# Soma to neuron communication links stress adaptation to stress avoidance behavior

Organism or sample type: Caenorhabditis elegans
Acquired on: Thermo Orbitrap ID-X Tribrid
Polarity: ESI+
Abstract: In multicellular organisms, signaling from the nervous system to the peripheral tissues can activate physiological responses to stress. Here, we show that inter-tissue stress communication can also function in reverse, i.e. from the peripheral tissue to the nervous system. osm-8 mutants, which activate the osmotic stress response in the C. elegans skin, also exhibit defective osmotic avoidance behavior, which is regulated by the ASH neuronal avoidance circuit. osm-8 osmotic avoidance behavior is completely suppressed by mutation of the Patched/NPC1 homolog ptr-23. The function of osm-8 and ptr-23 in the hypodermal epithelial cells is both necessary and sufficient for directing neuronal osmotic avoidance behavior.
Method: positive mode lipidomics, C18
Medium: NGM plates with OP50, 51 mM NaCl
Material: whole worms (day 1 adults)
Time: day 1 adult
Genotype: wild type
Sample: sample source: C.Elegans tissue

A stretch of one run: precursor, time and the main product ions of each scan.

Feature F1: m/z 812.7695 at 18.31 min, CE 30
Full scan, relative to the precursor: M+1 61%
++++ [50-100%]: m/z 88.1120
++ [4-15%]: m/z 184.0735
+ [0-4%]: m/z 139.0522,430.6683,722.1075

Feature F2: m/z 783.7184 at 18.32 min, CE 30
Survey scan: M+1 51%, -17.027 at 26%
++++ [50-100%]: m/z 184.0743,450.6463
+++ [15-50%]: m/z 347.4229

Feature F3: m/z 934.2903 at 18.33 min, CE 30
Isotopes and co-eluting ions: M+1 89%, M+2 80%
++++ [50-100%]: m/z 99.0601,107.0858,117.0699,555.7398

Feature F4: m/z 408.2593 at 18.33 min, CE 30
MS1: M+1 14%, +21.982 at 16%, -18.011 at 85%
++++ [50-100%]: m/z 50.9266,55.0539,55.5502,56.5839,70.2678,88.1114,113.6663,128.7273,212.7133,217.4310

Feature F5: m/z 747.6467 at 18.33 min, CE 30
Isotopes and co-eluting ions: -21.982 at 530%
++++ [50-100%]: m/z 747.6466
++ [4-15%]: m/z 83.0724,687.6122
+ [0-4%]: m/z 412.6691

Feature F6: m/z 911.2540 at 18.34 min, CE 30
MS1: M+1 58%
++++ [50-100%]: m/z 222.0854,225.0446,287.0067,300.0653,301.0630,343.0121,356.0697,357.0692,360.0257,361.0312,433.0862
+++ [15-50%]: m/z 102.0544,123.9318,176.8822,283.0470,362.0267,866.6547

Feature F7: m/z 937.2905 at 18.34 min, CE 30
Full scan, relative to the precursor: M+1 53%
++++ [50-100%]: m/z 114.0504,195.2173,447.3349,781.0324

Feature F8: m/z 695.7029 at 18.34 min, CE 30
++++ [50-100%]: m/z 81.0698,395.3170,397.3289,398.3344,410.3362,421.3314,422.3346,576.5116
+++ [15-50%]: m/z 74.0962,83.0855,85.0649,95.0854,182.1217,263.7118,381.0226,396.3200,409.3302,691.8787

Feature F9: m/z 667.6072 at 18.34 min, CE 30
++++ [50-100%]: m/z 250.2531,268.2637,286.2758,649.6352
+++ [15-50%]: m/z 102.9704,115.9222,251.2592,269.2672,287.2784,353.3029,354.3061,356.1269,375.8121,383.3163,409.3340,632.5674

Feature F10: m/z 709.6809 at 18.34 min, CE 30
++++ [50-100%]: m/z 88.1119
+++ [15-50%]: m/z 496.2686,552.3285
++ [4-15%]: m/z 250.2544,389.9987,520.1313,608.4020

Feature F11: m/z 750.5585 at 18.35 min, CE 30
++++ [50-100%]: m/z 88.1119
++ [4-15%]: m/z 150.0549,448.3459
+ [0-4%]: m/z 78.9061,81.1041,124.1408,239.1038,265.2623,500.1478,535.7244

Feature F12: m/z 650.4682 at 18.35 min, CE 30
++++ [50-100%]: m/z 650.4661
+++ [15-50%]: m/z 250.2549,266.2481
++ [4-15%]: m/z 167.8129,236.0995,251.2591,272.3329,510.7787

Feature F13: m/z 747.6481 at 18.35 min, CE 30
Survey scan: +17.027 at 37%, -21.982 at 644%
++++ [50-100%]: m/z 88.1120
++ [4-15%]: m/z 169.5164,224.6463,356.1261

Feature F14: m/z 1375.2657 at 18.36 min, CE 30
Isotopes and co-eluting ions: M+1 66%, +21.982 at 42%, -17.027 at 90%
++++ [50-100%]: m/z 578.6437,1094.7535,1350.3185

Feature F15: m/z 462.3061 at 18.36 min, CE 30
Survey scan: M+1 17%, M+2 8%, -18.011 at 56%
++++ [50-100%]: m/z 88.1122,102.1277
+++ [15-50%]: m/z 56.9370,92.9198,131.9236,184.8989

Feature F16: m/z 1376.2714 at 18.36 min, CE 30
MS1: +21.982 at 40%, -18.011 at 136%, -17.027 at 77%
++++ [50-100%]: m/z 152.1839,216.7543,360.4219,965.2051

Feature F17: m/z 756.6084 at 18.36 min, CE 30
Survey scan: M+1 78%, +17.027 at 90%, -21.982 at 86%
++++ [50-100%]: m/z 79.3378,84.6778,85.9398,88.2151,91.8831,674.6086

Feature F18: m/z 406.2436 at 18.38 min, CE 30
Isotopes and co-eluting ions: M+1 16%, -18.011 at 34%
++++ [50-100%]: m/z 88.1122
+++ [15-50%]: m/z 120.1469,166.0701,191.1927,191.2136

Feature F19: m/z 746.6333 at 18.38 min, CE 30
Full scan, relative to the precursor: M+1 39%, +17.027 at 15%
++++ [50-100%]: m/z 449.3652,746.6373
+++ [15-50%]: m/z 89.0596,95.0854,133.0871
++ [4-15%]: m/z 81.0700,367.0385

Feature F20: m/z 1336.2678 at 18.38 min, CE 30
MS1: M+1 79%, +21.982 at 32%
++++ [50-100%]: m/z 296.9425,646.7853,777.9423,837.5201

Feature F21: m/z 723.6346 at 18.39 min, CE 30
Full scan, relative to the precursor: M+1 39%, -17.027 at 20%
++++ [50-100%]: m/z 102.1284,422.3347,423.3419,424.3476,425.3535,570.9842,604.5261,653.8293

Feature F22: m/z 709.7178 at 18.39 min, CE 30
++++ [50-100%]: m/z 88.1121,496.2722,551.3286,552.3374,608.3948
+++ [15-50%]: m/z 81.9550,89.0675,352.9701

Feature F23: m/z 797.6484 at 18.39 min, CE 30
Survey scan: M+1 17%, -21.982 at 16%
++++ [50-100%]: m/z 105.9810,184.0731,240.2316,353.6718

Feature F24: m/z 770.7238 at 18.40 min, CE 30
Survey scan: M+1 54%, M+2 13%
++++ [50-100%]: m/z 81.0698,82.9220,95.0854,113.0594,451.3813
+++ [15-50%]: m/z 131.0860

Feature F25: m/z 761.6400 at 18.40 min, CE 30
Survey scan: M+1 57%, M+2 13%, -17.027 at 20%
++++ [50-100%]: m/z 122.6749,184.0739,255.4413,393.2206

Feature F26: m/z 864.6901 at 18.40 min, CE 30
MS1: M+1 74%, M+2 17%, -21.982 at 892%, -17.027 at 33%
++++ [50-100%]: m/z 864.6887
++ [4-15%]: m/z 96.0773,184.0732
+ [0-4%]: m/z 379.0134,639.3660

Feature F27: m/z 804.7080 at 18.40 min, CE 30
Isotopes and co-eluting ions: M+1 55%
++++ [50-100%]: m/z 102.1278,184.0735,663.6213
+++ [15-50%]: m/z 89.0602,96.0886,425.1851,427.3354

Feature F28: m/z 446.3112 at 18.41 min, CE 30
++++ [50-100%]: m/z 88.1117
+++ [15-50%]: m/z 59.0602,102.1277,111.5917,117.6936,165.7158

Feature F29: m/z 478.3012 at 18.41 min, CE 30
++++ [50-100%]: m/z 88.1119
+ [0-4%]: m/z 59.0604,107.1481,251.0661

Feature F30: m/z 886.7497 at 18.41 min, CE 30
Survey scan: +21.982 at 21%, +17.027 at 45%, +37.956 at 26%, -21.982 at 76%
++++ [50-100%]: m/z 250.2529
+++ [15-50%]: m/z 201.1973,282.9630,327.8069,427.4469,644.6348
